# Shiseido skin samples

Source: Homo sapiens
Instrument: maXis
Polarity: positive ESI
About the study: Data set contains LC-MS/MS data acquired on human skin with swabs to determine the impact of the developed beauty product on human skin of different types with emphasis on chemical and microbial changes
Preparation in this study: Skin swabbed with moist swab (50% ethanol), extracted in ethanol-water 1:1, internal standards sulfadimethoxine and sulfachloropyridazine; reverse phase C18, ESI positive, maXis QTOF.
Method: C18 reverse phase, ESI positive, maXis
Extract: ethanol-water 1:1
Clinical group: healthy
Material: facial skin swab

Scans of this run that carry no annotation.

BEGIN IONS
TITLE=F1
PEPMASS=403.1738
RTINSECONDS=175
129.0532 42
162.0502 57
173.0777 54
177.1130 32
203.0253 34
217.1051 100
239.0700 31
250.0624 44
273.1275 51
276.0839 40
288.9229 40
303.8331 40
349.1867 51
375.3664 32
376.1842 45
377.0769 48
387.1666 36
401.1516 42
END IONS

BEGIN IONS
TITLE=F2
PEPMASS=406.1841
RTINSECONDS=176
123.1170 57
226.0848 62
261.1306 97
272.1085 60
290.8922 63
314.8508 61
316.8520 67
327.1381 57
329.9134 60
363.9861 65
369.9915 55
370.1694 54
370.8797 70
379.1936 91
379.6899 59
388.8983 100
391.2081 55
403.6968 62
END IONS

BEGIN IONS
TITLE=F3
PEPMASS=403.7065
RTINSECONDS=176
101.0208 82
167.0698 71
185.1138 67
206.9622 74
207.0577 79
217.1000 69
234.9057 67
235.1139 68
239.1496 79
261.1300 97
268.1059 80
303.1422 75
315.1914 76
327.8797 82
334.3954 64
359.2393 85
369.0912 100
387.3351 74
END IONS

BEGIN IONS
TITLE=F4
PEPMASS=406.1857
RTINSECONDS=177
106.0547 56
153.0494 57
159.0795 65
171.0691 51
173.1012 52
195.1247 100
217.1100 86
239.1620 39
240.0275 39
241.9355 58
339.8918 55
340.0368 43
347.2913 59
354.8241 56
365.3450 44
387.0828 39
388.9058 63
391.2097 87
END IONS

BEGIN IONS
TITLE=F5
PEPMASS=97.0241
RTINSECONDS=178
78.9967 100
END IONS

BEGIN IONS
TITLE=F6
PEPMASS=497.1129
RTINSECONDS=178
99.0790 26
181.0479 100
199.0672 48
313.1129 25
325.0873 27
336.8291 44
336.9625 40
343.0993 61
346.9104 36
354.8370 25
372.8453 26
408.8898 36
414.8228 31
416.1245 31
418.3376 29
433.9381 29
476.2405 36
481.1564 25
END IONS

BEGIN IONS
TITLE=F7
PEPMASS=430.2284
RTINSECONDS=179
99.0448 9
123.1191 14
159.0641 24
171.0836 9
177.0949 7
216.1222 100
216.1763 13
263.1620 7
295.0909 9
298.2007 8
318.0750 9
358.8417 8
361.9337 8
380.3330 9
380.9961 7
413.1881 8
428.2074 33
428.7151 7
END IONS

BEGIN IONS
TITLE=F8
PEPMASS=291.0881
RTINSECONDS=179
123.0790 30
137.0652 32
157.0328 32
181.0529 51
190.9942 23
199.1144 19
201.0649 49
210.0741 30
211.0918 24
213.0470 22
218.9444 48
237.0208 21
257.9272 27
262.0486 27
266.9439 26
273.0473 27
282.0838 100
289.1429 33
END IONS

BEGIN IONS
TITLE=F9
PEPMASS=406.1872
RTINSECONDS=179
98.9741 61
125.0630 63
131.0768 72
133.0848 62
169.0346 55
195.1225 84
239.1479 56
262.1440 56
269.1058 55
281.2427 57
285.3551 70
310.9264 62
325.7294 73
370.8875 76
374.1797 75
378.8973 58
388.8693 100
396.3755 63
END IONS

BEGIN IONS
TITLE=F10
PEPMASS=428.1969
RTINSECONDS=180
159.0680 60
188.0677 62
217.1064 58
225.1221 60
226.9947 67
238.1154 52
242.1380 58
264.8916 63
265.8697 63
290.9010 55
323.0749 48
344.2060 72
347.1778 76
349.1336 55
356.3548 57
394.1364 100
424.8076 49
425.7101 48
END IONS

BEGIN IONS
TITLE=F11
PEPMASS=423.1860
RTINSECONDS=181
161.0607 8
163.0740 14
167.0689 100
168.0730 9
179.0685 4
181.0814 8
187.0750 4
193.0836 19
201.0860 4
233.1178 11
237.1111 7
263.1010 4
323.1300 5
355.1527 20
387.1800 18
388.1870 6
405.1918 28
406.1986 6
END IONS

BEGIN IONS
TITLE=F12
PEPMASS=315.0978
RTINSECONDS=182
149.0595 10
167.0707 11
177.0069 17
177.9902 9
190.9857 10
191.0334 10
193.0869 8
194.0370 9
198.0523 10
209.0137 9
222.0671 16
231.0752 40
240.0821 22
252.0768 14
258.0878 8
267.0895 25
297.1002 100
298.0989 15
END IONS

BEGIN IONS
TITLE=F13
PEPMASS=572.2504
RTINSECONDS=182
163.0749 23
167.0685 96
168.0685 12
173.0984 12
193.0862 16
201.0956 13
233.1158 12
321.9770 14
355.1487 11
376.0761 12
387.1792 31
405.1886 100
406.1992 33
423.2020 61
424.2048 22
442.6824 15
466.3624 12
498.1731 12
END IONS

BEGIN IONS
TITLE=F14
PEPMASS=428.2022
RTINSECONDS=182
143.0656 45
167.0728 53
169.0659 44
177.0997 41
202.1039 82
239.1454 100
240.1452 49
261.0594 51
283.1704 51
284.1861 43
313.2102 41
336.8899 67
342.2467 53
357.9825 43
389.0204 47
392.1972 56
411.8438 65
425.7153 63
END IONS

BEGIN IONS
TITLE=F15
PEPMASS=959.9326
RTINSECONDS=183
267.1534 80
336.2482 99
396.1064 100
442.4825 87
497.1847 85
577.2495 62
591.1678 87
641.6671 92
655.0148 73
716.7387 57
732.1115 81
738.2134 68
745.2529 68
800.6577 76
803.0792 67
803.2018 80
825.9730 60
861.9523 58
END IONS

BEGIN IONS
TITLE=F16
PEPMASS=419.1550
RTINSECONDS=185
167.0709 32
173.0590 15
205.0852 42
217.0822 28
235.0948 23
247.0975 30
315.0877 31
323.1286 13
330.1079 81
331.1144 24
343.1151 18
351.1237 26
353.1028 14
369.1323 19
371.1522 17
383.1490 64
401.1577 100
402.1613 21
END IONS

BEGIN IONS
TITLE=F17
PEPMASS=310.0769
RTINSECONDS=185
97.0257 100
98.9840 44
110.9765 57
184.0237 51
189.0036 44
211.0757 38
219.0116 43
219.0355 57
219.0767 38
235.0963 65
247.0905 38
250.1527 38
263.1057 38
289.0769 40
291.1047 39
292.1016 78
300.0282 40
304.0793 72
END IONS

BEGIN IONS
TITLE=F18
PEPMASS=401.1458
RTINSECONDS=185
167.0687 29
191.0788 10
217.0905 14
247.0769 13
259.0767 10
261.0917 11
277.0834 10
307.0993 12
315.0896 27
330.1072 40
331.1162 13
339.1194 11
343.1172 15
351.1192 27
356.1225 14
371.1451 14
383.1502 100
384.1506 22
END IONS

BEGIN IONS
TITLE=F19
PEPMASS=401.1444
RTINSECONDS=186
167.0663 20
168.0776 29
174.0813 20
188.0699 20
235.1150 24
261.0883 23
279.1096 22
307.0868 19
309.1071 21
315.0828 22
322.0909 22
330.1191 21
342.9821 23
351.1166 25
355.1062 25
371.1469 21
383.1510 100
384.1511 31
END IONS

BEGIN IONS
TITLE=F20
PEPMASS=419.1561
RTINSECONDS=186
107.0480 24
167.0682 54
205.0837 36
247.0960 29
265.1058 40
269.0771 30
272.0648 26
291.1071 27
315.0892 25
330.1100 96
331.1120 33
343.1314 25
352.1230 26
369.1441 33
371.1465 30
383.1521 100
401.1540 82
402.1641 45
END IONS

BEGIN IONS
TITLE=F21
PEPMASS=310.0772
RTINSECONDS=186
110.9721 52
174.9707 74
181.0473 28
215.0538 89
246.1218 23
250.0095 62
250.0665 69
251.1556 37
261.0227 31
269.0374 60
269.1209 65
275.0471 51
275.0872 100
292.1022 34
293.0747 72
299.8915 53
301.9406 67
307.0995 31
END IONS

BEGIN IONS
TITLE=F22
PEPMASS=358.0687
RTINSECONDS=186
97.0297 38
99.0417 26
125.0582 31
202.1118 74
229.9874 28
239.1323 29
250.0858 29
264.0709 31
269.0436 32
282.9757 31
284.1281 33
291.1227 26
310.0886 100
319.0941 46
328.1028 27
339.2229 30
347.9165 27
355.8994 49
END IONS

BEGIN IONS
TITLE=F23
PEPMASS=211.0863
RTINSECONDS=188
96.9930 45
137.0951 100
194.9339 62
207.0170 30
END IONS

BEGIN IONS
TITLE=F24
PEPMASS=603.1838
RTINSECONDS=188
181.0510 70
263.0256 64
272.9604 54
356.3035 84
363.1169 53
415.2069 63
427.5177 74
428.4241 71
438.7757 90
442.1848 58
452.9232 69
457.8047 78
463.0064 57
480.9516 94
494.0000 95
509.7159 98
547.1370 68
561.2275 100
END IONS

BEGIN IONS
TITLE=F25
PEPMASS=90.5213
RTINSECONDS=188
82.0205 4
88.0234 100
END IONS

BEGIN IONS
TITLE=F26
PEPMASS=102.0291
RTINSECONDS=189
84.9600 24
88.0224 61
97.0275 100
END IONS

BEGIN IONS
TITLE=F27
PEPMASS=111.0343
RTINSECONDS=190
81.5222 26
82.0191 23
82.9675 5
88.0190 27
88.5177 26
89.7338 17
90.5260 81
98.5111 45
99.5296 100
END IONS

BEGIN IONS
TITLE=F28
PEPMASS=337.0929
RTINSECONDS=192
125.0933 61
134.9964 75
160.9901 80
181.0322 63
205.0135 67
263.8739 45
268.7488 49
270.7932 23
275.1239 50
275.8883 47
281.0474 50
298.8857 87
307.0428 54
325.0491 100
329.0511 66
333.0958 33
335.1110 52
335.1880 66
END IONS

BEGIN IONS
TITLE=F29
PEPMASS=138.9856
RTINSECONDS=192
84.9591 55
102.9684 100
103.0136 13
120.9807 70
END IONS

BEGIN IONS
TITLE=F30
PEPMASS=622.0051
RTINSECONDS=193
202.9590 34
205.1215 51
246.9187 78
269.9322 41
274.9325 51
287.9621 48
331.9526 50
363.3372 35
413.9657 50
415.9704 44
453.7781 41
455.9855 32
477.9954 44
540.0020 100
558.0140 41
560.9448 34
563.1307 41
577.2466 47
END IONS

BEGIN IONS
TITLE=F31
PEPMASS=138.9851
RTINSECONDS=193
84.9579 97
102.9703 94
108.1295 5
120.9800 100
END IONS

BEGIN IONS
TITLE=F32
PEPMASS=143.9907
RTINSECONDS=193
83.0190 19
84.9590 100
102.0103 23
108.9853 18
124.9772 19
125.9874 42
127.0373 25
132.0215 11
140.9932 5
END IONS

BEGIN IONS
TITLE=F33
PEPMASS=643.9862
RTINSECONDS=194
183.0888 94
232.9392 68
257.1028 79
331.2925 54
335.1737 52
367.8566 62
456.8181 79
472.2713 62
473.7988 56
477.0545 62
515.9369 82
550.8409 65
588.7752 61
596.2567 88
602.7506 67
605.2184 55
626.7747 100
634.9285 53
END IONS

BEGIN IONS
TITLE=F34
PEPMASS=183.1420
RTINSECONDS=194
97.9694 5
98.9714 4
100.0742 21
100.9871 3
156.1365 100
156.1655 4
157.1415 20
159.9700 12
162.0082 10
163.9583 4
END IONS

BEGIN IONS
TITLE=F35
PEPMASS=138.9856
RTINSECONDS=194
84.9591 19
84.9702 15
85.9612 4
102.9695 100
103.9722 12
120.9811 54
END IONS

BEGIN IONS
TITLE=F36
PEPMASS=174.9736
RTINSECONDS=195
106.9894 100
138.9642 38
151.9361 72
156.9615 76
159.0767 74
END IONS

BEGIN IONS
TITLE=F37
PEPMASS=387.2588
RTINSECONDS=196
181.0748 13
185.1032 10
205.1292 100
229.0668 14
295.1302 12
298.0112 10
315.9366 16
325.1367 15
325.2640 12
341.2249 10
343.1826 13
348.3908 11
350.8607 24
367.0867 12
370.8956 13
373.1141 12
373.2148 14
382.9042 10
END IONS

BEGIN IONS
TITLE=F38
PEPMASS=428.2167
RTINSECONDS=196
187.0347 74
232.0777 80
233.1550 74
263.9152 100
267.9156 22
285.1113 63
299.9047 61
307.2325 19
313.9799 59
322.3420 91
349.2043 40
357.8643 93
366.1615 41
368.8746 63
388.2298 51
390.9617 78
408.8326 63
412.9188 44
END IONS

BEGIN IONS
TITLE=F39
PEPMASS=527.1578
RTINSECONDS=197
181.0490 100
182.0512 9
185.0800 28
186.0857 4
199.0587 9
325.0920 7
343.1011 16
END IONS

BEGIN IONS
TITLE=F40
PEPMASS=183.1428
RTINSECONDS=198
92.9040 7
95.1020 7
97.9710 45
100.0797 42
105.0311 74
115.0077 33
139.0499 30
141.9593 100
142.9850 27
156.1375 38
159.9535 31
161.0922 15
165.9962 18
166.9672 30
179.1087 30
END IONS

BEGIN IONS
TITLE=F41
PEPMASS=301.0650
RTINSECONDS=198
97.1022 17
116.1043 14
181.0183 13
181.0463 100
182.0491 13
182.9796 17
201.0088 18
221.0570 13
224.9338 17
233.0824 15
234.0647 17
237.0289 18
272.0220 19
283.0513 14
283.9874 19
285.0570 21
299.0415 17
299.1843 14
END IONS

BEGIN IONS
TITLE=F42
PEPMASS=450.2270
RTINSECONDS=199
188.1167 46
197.0762 30
246.8534 42
261.0428 35
292.9587 49
333.1982 35
358.3206 44
369.9929 40
376.8475 29
391.2048 41
393.2372 39
403.2013 35
414.3894 54
414.8706 33
428.8269 30
439.2481 100
447.7496 81
448.2391 36
END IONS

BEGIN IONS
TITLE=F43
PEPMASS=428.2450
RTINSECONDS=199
89.0688 30
116.0769 20
133.0853 22
177.1088 100
181.0441 26
200.1320 26
215.0754 28
235.9105 26
238.0352 19
251.0265 23
275.8567 37
356.2097 22
359.0121 24
361.8639 19
382.6662 30
388.8600 20
399.6504 21
414.7695 24
END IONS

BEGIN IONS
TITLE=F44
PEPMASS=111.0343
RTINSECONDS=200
76.9267 19
79.0201 33
88.0222 100
91.0305 36
97.0278 38
99.0132 68
END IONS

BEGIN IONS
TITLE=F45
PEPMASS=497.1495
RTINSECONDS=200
151.0384 100
169.0500 31
185.0772 14
191.0545 11
284.8663 8
291.0551 8
295.0797 35
295.1842 8
296.0816 21
298.1389 11
313.0954 29
365.1683 11
389.8483 10
401.2031 11
428.8688 11
429.8330 10
460.8212 10
489.3257 8
END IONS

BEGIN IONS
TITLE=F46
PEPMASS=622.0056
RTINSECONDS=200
123.0462 53
165.0511 49
205.1293 47
207.9865 52
229.9186 53
231.1031 53
245.0159 65
350.8964 50
372.0309 53
385.0448 63
411.9945 39
417.8311 43
418.1394 41
458.7625 49
478.8203 41
517.3185 48
532.0405 53
539.9965 100
END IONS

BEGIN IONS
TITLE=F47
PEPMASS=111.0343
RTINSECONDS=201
88.0216 100
91.0254 85
101.1176 28
102.0358 58
END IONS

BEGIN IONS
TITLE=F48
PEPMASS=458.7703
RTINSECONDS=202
89.0587 100
125.0918 16
133.0846 34
146.0918 18
175.1091 17
177.1128 53
210.1094 16
217.1105 16
219.1189 15
221.1387 26
283.1699 38
314.8544 16
318.9147 12
388.8962 20
424.1804 15
426.2243 13
443.2585 20
457.1901 14
END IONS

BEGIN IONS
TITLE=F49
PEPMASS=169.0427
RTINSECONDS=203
151.0365 100
152.0415 23
END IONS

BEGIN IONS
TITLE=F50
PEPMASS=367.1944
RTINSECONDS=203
161.0093 65
179.1199 100
193.9415 94
214.1317 47
223.0862 64
234.8533 71
251.0997 67
251.1270 96
251.1734 52
252.1295 90
253.0466 57
253.1307 57
273.0615 49
273.8574 67
293.8629 98
307.1141 58
325.2005 48
365.0158 61
END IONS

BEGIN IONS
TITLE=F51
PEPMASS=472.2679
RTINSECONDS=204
89.0582 40
107.0672 40
133.0849 45
134.0946 21
166.0783 20
177.1100 100
187.0948 18
221.1380 23
222.0563 18
230.1193 18
286.0043 26
315.1266 26
327.2030 26
328.0984 18
343.0939 18
358.8414 23
431.0296 19
458.1197 20
END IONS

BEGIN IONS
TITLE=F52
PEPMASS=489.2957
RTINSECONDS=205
133.0869 100
174.0852 70
180.0028 63
196.0780 85
197.0303 65
221.1370 59
295.0814 51
314.3797 67
320.6802 55
374.8264 47
415.7972 68
429.8543 54
440.0368 50
477.6909 61
481.3062 57
483.2871 54
483.7768 61
487.2051 50
END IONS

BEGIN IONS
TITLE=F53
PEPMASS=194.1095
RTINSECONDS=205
135.0424 29
140.9568 35
158.9687 94
174.9378 35
174.9565 28
174.9759 64
175.0258 32
175.9812 33
176.9761 100
END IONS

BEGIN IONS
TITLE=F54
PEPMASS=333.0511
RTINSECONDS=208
149.0631 41
167.0659 16
209.9443 10
233.0739 49
233.1109 7
236.9065 34
247.0875 31
299.0840 20
304.3414 12
305.7352 8
317.2056 26
331.1444 35
331.2088 100
END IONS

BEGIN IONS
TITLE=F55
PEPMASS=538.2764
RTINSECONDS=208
84.9608 29
117.0923 47
133.0824 29
177.1107 29
233.0661 29
238.9613 28
276.1640 32
422.8271 33
429.8738 38
432.8272 31
446.8646 29
452.9985 32
461.8609 36
475.8402 30
527.3028 67
535.2850 78
535.7886 100
536.2847 48
END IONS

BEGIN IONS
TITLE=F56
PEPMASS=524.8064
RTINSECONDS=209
89.0589 82
133.0852 100
166.1577 19
177.1116 58
221.1337 38
283.1721 44
305.1604 23
305.2549 21
340.2210 22
346.9861 19
349.3507 21
424.3531 22
449.8360 21
483.4940 23
500.8003 19
516.3037 24
518.7867 23
523.3063 33
END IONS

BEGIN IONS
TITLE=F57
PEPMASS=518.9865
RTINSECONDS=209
133.0842 100
151.0995 24
155.0992 34
177.1126 62
211.1500 29
235.0361 24
247.9256 30
348.9946 29
384.7779 35
398.3784 24
418.1461 25
436.2616 28
460.2079 36
472.8419 31
498.4923 32
498.9871 40
508.5044 32
516.2856 32
END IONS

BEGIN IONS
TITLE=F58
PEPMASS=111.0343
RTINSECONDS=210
80.7672 4
88.0222 62
88.5237 24
90.5220 9
90.6741 6
91.7654 9
98.5121 100
99.5298 93
100.0334 47
107.5168 22
END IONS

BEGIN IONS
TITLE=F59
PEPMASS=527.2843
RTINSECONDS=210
88.9790 32
102.0656 33
133.0834 80
177.1093 88
187.0722 29
188.1002 56
221.1424 68
278.8594 29
305.1729 29
310.9057 40
329.9002 32
344.1125 33
378.8195 29
391.2387 30
439.8331 32
472.8042 36
490.5585 32
507.4961 100
END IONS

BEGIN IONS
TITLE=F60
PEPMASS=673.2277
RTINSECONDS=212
109.0264 17
149.1008 18
151.0390 100
163.0754 33
181.0526 30
181.0856 18
313.0903 35
315.0892 19
321.1239 20
352.8144 17
419.8249 17
485.7867 18
535.7532 21
546.3410 22
583.3152 18
598.3904 18
636.6132 20
671.2750 17
END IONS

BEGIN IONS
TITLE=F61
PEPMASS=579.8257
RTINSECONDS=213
89.0585 84
133.0848 100
161.1179 30
166.0882 34
177.1120 44
196.1273 30
210.1139 30
240.0571 39
251.1022 32
262.1177 33
332.1281 30
375.2022 42
389.8562 35
508.0431 45
547.9175 33
557.3256 51
571.3355 65
571.8384 38
END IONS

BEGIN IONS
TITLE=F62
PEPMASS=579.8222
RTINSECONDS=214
107.0698 61
133.0806 94
174.0675 61
221.1375 76
257.9175 58
265.1614 59
273.9496 62
320.8708 75
331.1681 100
345.9886 77
351.9597 65
390.8441 79
444.3568 74
449.7890 89
537.3237 62
543.6603 61
559.2860 58
571.0480 72
END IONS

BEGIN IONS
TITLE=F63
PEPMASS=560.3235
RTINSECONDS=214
87.0416 43
89.0578 44
124.0777 34
133.0831 100
155.0967 53
177.1145 54
253.1790 44
253.9040 40
309.1877 47
327.1196 37
362.0643 40
393.2482 38
421.5020 39
437.2036 39
441.1768 41
465.4035 44
486.3517 34
538.1570 43
END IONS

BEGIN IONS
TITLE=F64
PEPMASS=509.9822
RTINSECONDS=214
155.1137 23
181.0904 17
250.9074 17
264.0228 24
265.8566 21
274.9384 19
290.8895 17
366.0041 28
395.4767 20
410.0237 17
451.9486 22
479.0658 17
483.7696 17
498.4888 35
498.9817 17
507.4999 100
508.0103 17
508.3004 23
END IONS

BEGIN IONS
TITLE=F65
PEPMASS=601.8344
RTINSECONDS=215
125.0926 36
131.0674 42
133.0890 56
177.1113 100
219.0711 36
275.0352 35
387.1760 31
402.8398 34
408.0837 39
435.0326 46
441.4235 30
480.1043 41
480.7892 40
503.6143 39
549.3215 34
573.4133 30
593.3477 49
593.8507 40
END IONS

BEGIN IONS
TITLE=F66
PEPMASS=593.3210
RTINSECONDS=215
89.0584 50
133.0849 97
166.0881 28
168.0701 22
177.1111 100
221.1368 22
232.1194 33
276.2202 33
312.8370 24
315.9278 25
334.9473 28
348.0464 40
349.1798 29
383.8204 32
408.4881 34
425.2676 25
462.9225 23
512.8766 30
END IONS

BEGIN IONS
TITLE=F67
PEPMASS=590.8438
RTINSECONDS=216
133.0835 32
177.1142 100
177.1430 43
235.0945 38
303.3763 32
325.0406 38
333.8112 40
339.1175 47
352.9080 35
353.2101 39
423.8363 34
461.1610 47
478.0622 41
479.2727 34
509.2096 33
522.2847 42
569.0247 38
571.3311 43
END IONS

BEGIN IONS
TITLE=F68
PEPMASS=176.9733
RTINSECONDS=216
121.0634 39
139.9526 38
140.9629 33
149.0505 19
157.0260 100
157.9564 48
158.9717 16
159.9702 24
160.9629 9
END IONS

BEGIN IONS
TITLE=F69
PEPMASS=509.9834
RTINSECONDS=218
90.9756 19
199.0301 14
212.9187 16
385.1106 17
420.0530 17
424.4813 16
429.4351 17
442.9782 13
451.5008 15
454.9360 17
456.7943 13
459.9604 17
463.8381 13
475.3091 15
480.4850 16
498.4900 100
499.0020 16
507.4959 77
END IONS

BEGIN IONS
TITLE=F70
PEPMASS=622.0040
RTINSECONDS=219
162.9636 64
234.0755 59
245.9367 55
254.1389 79
269.9433 62
289.1111 59
296.3655 64
362.8393 59
391.9757 100
399.7919 63
424.9071 53
502.7666 61
514.7435 61
535.6768 70
540.0001 88
567.3241 66
573.4432 68
584.8326 65
END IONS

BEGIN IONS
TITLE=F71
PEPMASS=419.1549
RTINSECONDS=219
89.0577 25
167.0723 43
217.0833 27
218.0819 21
219.0972 26
240.0379 23
247.0942 18
282.0883 17
310.1117 18
311.1371 15
323.3997 16
330.1112 69
332.1127 24
351.1216 15
368.1246 23
383.1459 91
389.9336 15
401.1579 100
END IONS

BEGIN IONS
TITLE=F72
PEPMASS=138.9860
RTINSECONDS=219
84.9600 36
102.9693 100
120.9794 60
END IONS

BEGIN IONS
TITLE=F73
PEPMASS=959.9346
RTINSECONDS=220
173.0999 72
237.0101 63
283.0250 94
306.0699 61
379.0660 83
461.1869 71
549.7218 80
567.1414 58
648.8259 80
663.9530 69
694.2861 72
715.0419 100
828.1569 85
833.6260 80
846.8381 58
886.5968 64
895.2691 75
958.0262 91
END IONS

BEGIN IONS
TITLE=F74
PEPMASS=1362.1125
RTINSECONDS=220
310.2054 29
372.1152 16
441.1511 21
442.1631 15
455.0612 14
465.2704 10
471.2912 14
507.2916 13
853.1957 14
878.4750 12
885.1444 13
887.0602 19
943.9969 100
944.9893 56
1187.6522 11
1213.4489 20
1218.0078 19
1313.1824 12
END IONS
